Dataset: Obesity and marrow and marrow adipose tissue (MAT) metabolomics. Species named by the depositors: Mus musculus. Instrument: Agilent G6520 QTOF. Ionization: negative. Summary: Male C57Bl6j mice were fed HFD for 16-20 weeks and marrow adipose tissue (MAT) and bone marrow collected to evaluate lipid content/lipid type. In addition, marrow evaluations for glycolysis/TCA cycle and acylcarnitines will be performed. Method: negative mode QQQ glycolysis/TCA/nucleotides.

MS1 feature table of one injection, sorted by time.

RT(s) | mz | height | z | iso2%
222 | 242.014 | 1.3e3 | - | -
222 | 331.224 | 1.2e3 | - | -
222 | 585.338 | 1.0e3 | - | -
222 | 638.334 | 9.1e2 | - | -
222 | 259.118 | 9.0e2 | - | -
222 | 399.129 | 8.6e2 | - | -
222 | 347.083 | 8.6e2 | - | -
222 | 274.052 | 8.4e2 | - | -
222 | 149.044 | 8.3e2 | - | -
224 | 430.302 | 1.6e3 | - | -
224 | 445.087 | 1.1e3 | - | -
224 | 309.126 | 1.1e3 | - | -
224 | 132.045 | 9.3e2 | - | -
224 | 517.279 | 9.1e2 | - | -
225 | 150.054 | 2.3e3 | - | -
225 | 223.086 | 1.5e3 | - | -
225 | 190.049 | 1.3e3 | - | -
225 | 569.267 | 1.2e3 | - | -
225 | 163.069 | 1.0e3 | - | -
225 | 507.221 | 9.7e2 | - | -
225 | 415.208 | 9.6e2 | - | -
226 | 486.308 | 9.8e2 | - | -
226 | 433.199 | 9.6e2 | - | -
226 | 183.101 | 8.0e2 | - | -
227 | 361.008 | 1.2e3 | - | -
227 | 373.110 | 1.1e3 | - | -
227 | 269.961 | 1.1e3 | - | -
227 | 445.187 | 8.2e2 | - | -
228 | 389.200 | 2.1e3 | 1 | -
228 | 188.014 | 1.4e3 | - | -
228 | 505.336 | 1.1e3 | - | -
228 | 463.243 | 8.7e2 | - | -
229 | 232.019 | 3.2e3 | - | -
229 | 233.014 | 2.0e3 | - | -
229 | 469.108 | 1.5e3 | - | -
229 | 197.024 | 1.3e3 | - | -
229 | 429.196 | 1.1e3 | - | -
230 | 503.321 | 2.3e3 | - | -
230 | 307.121 | 1.9e3 | - | -
230 | 233.017 | 1.8e3 | - | -
230 | 433.289 | 1.4e3 | - | -
230 | 309.205 | 1.2e3 | - | -
230 | 556.318 | 1.1e3 | - | -
230 | 126.904 | 1.0e3 | - | -
230 | 110.976 | 8.8e2 | - | -
230 | 256.095 | 8.5e2 | - | -
231 | 260.024 | 3.1e3 | - | -
231 | 218.998 | 1.2e3 | - | -
231 | 263.040 | 1.2e3 | - | -
231 | 465.277 | 1.0e3 | - | -
231 | 379.165 | 1.0e3 | - | -
231 | 347.079 | 1.0e3 | - | -
231 | 543.290 | 9.5e2 | 1 | -
231 | 342.163 | 8.2e2 | - | -
232 | 378.087 | 1.1e3 | - | -
232 | 521.235 | 7.9e2 | - | -
232 | 239.072 | 7.9e2 | - | -
233 | 88.040 | 2.0e3 | - | -
233 | 277.019 | 1.2e3 | - | -
233 | 363.187 | 1.2e3 | - | -
233 | 188.018 | 1.1e3 | - | -
234 | 141.091 | 1.8e3 | - | -
234 | 343.198 | 1.8e3 | - | -
234 | 395.237 | 1.1e3 | - | -
234 | 108.901 | 9.2e2 | - | -
234 | 274.053 | 8.9e2 | - | -
235 | 227.997 | 2.6e3 | - | -
235 | 393.226 | 2.5e3 | 1 | 47
235 | 364.188 | 1.9e3 | - | -
235 | 314.107 | 1.5e3 | - | -
235 | 125.018 | 1.2e3 | - | -
235 | 323.114 | 1.1e3 | - | -
235 | 463.230 | 1.0e3 | - | -
235 | 296.131 | 9.9e2 | - | -
235 | 505.247 | 9.6e2 | - | -
235 | 347.183 | 9.2e2 | - | -
235 | 187.117 | 8.1e2 | - | -
236 | 383.203 | 2.2e3 | - | -
236 | 159.103 | 1.8e3 | - | -
236 | 431.311 | 1.6e3 | - | -
236 | 431.204 | 9.2e2 | - | -
236 | 319.002 | 7.9e2 | - | -
237 | 518.146 | 2.0e3 | - | -
237 | 283.029 | 1.2e3 | - | -
237 | 309.138 | 1.1e3 | - | -
237 | 208.935 | 1.0e3 | - | -
237 | 504.310 | 8.2e2 | - | -
238 | 391.213 | 2.8e3 | - | -
238 | 446.292 | 2.4e3 | - | -
238 | 269.246 | 1.2e3 | - | -
238 | 205.093 | 1.2e3 | - | -
238 | 409.216 | 8.4e2 | - | -
239 | 407.206 | 1.3e3 | - | -
239 | 229.153 | 1.0e3 | - | -
239 | 421.208 | 9.7e2 | - | -
240 | 159.100 | 1.9e3 | - | -
241 | 368.214 | 1.9e3 | - | -
241 | 403.189 | 1.3e3 | - | -
241 | 243.171 | 1.3e3 | - | -
241 | 520.143 | 1.0e3 | - | -
242 | 209.082 | 3.3e3 | 1 | -
242 | 405.202 | 2.1e3 | - | -
242 | 370.231 | 1.3e3 | - | -
242 | 388.177 | 9.7e2 | - | -
243 | 431.316 | 3.2e3 | - | -
243 | 331.246 | 1.2e3 | - | -
243 | 171.100 | 1.0e3 | - | -
243 | 352.034 | 9.8e2 | - | -
244 | 466.253 | 1.4e3 | - | -
244 | 530.304 | 1.1e3 | - | -
244 | 187.103 | 8.3e2 | - | -
244 | 285.096 | 8.1e2 | - | -
245 | 331.176 | 2.2e3 | - | -
245 | 293.135 | 1.8e3 | - | -
245 | 116.168 | 1.2e3 | - | -
245 | 173.093 | 1.1e3 | - | -
245 | 256.094 | 1.0e3 | - | -
245 | 461.195 | 1.0e3 | - | -
245 | 389.263 | 9.7e2 | - | -
245 | 239.076 | 9.7e2 | - | -
245 | 157.084 | 8.5e2 | - | -
245 | 350.035 | 8.2e2 | - | -
246 | 514.286 | 2.2e3 | - | -
246 | 243.084 | 2.1e3 | - | -
246 | 317.122 | 1.6e3 | - | -
246 | 357.050 | 1.0e3 | - | -
247 | 245.097 | 9.8e2 | - | -
248 | 61.988 | 3.0e3 | - | -
248 | 357.055 | 1.0e3 | - | -
249 | 175.043 | 3.2e3 | - | -
249 | 131.071 | 2.4e3 | - | -
249 | 222.992 | 2.2e3 | - | -
249 | 102.056 | 1.5e3 | - | -
249 | 159.102 | 9.6e2 | - | -
249 | 471.291 | 9.5e2 | - | -
250 | 149.053 | 1.0e3 | - | -
251 | 293.075 | 2.7e3 | - | -
251 | 242.173 | 2.4e3 | - | -
251 | 182.046 | 1.3e3 | - | -
252 | 327.230 | 1.7e3 | - | -
252 | 463.237 | 1.3e3 | - | -
252 | 199.170 | 1.2e3 | - | -
253 | 705.409 | 1.8e3 | 1 | -
253 | 189.112 | 1.3e3 | - | -
253 | 236.092 | 1.1e3 | - | -
253 | 370.229 | 8.0e2 | - | -
254 | 508.276 | 2.7e3 | 1 | -
254 | 318.099 | 1.5e3 | - | -
254 | 381.191 | 1.2e3 | - | -
254 | 352.036 | 1.2e3 | - | -
255 | 252.045 | 2.3e3 | - | -
255 | 404.105 | 1.6e3 | - | -
255 | 92.928 | 1.2e3 | - | -
255 | 255.128 | 1.2e3 | - | -
255 | 279.150 | 1.1e3 | - | -
255 | 609.408 | 1.0e3 | 1 | -
256 | 379.086 | 2.3e3 | - | -
256 | 512.305 | 1.1e3 | - | -
256 | 471.286 | 9.0e2 | - | -
256 | 295.224 | 8.5e2 | - | -
256 | 530.310 | 8.1e2 | - | -
257 | 135.034 | 2.6e3 | - | -
258 | 379.189 | 2.7e3 | - | -
258 | 171.139 | 1.1e3 | - | -
259 | 185.096 | 1.5e3 | - | -
259 | 493.253 | 1.1e3 | - | -
259 | 429.259 | 1.0e3 | - | -
259 | 348.246 | 9.6e2 | - | -
260 | 177.128 | 2.4e3 | - | -
260 | 199.077 | 1.8e3 | - | -
260 | 431.317 | 1.3e3 | - | -
260 | 169.068 | 9.2e2 | - | -
261 | 456.251 | 1.0e3 | - | -
262 | 331.135 | 3.1e3 | 1 | -
262 | 427.258 | 2.2e3 | - | -
263 | 427.261 | 2.4e3 | - | -
263 | 345.091 | 9.7e2 | - | -
264 | 171.006 | 2.0e3 | - | -
264 | 197.022 | 1.6e3 | - | -
264 | 256.096 | 1.1e3 | - | -
264 | 94.925 | 1.1e3 | - | -
265 | 101.060 | 2.1e3 | - | -
265 | 275.105 | 2.0e3 | - | -
265 | 514.283 | 1.3e3 | - | -
266 | 241.118 | 3.2e3 | - | -
266 | 515.289 | 1.2e3 | - | -
266 | 385.218 | 1.0e3 | - | -
266 | 329.103 | 9.5e2 | - | -
267 | 218.085 | 1.1e3 | - | -
267 | 171.137 | 8.7e2 | - | -
268 | 511.296 | 1.1e3 | - | -
269 | 243.089 | 1.7e3 | - | -
269 | 325.019 | 1.5e3 | - | -
269 | 185.098 | 1.3e3 | - | -
270 | 187.106 | 1.4e3 | - | -
270 | 378.091 | 1.1e3 | - | -
270 | 397.158 | 1.0e3 | - | -
270 | 317.123 | 9.5e2 | - | -
270 | 168.076 | 8.8e2 | - | -
271 | 249.033 | 2.6e3 | - | -
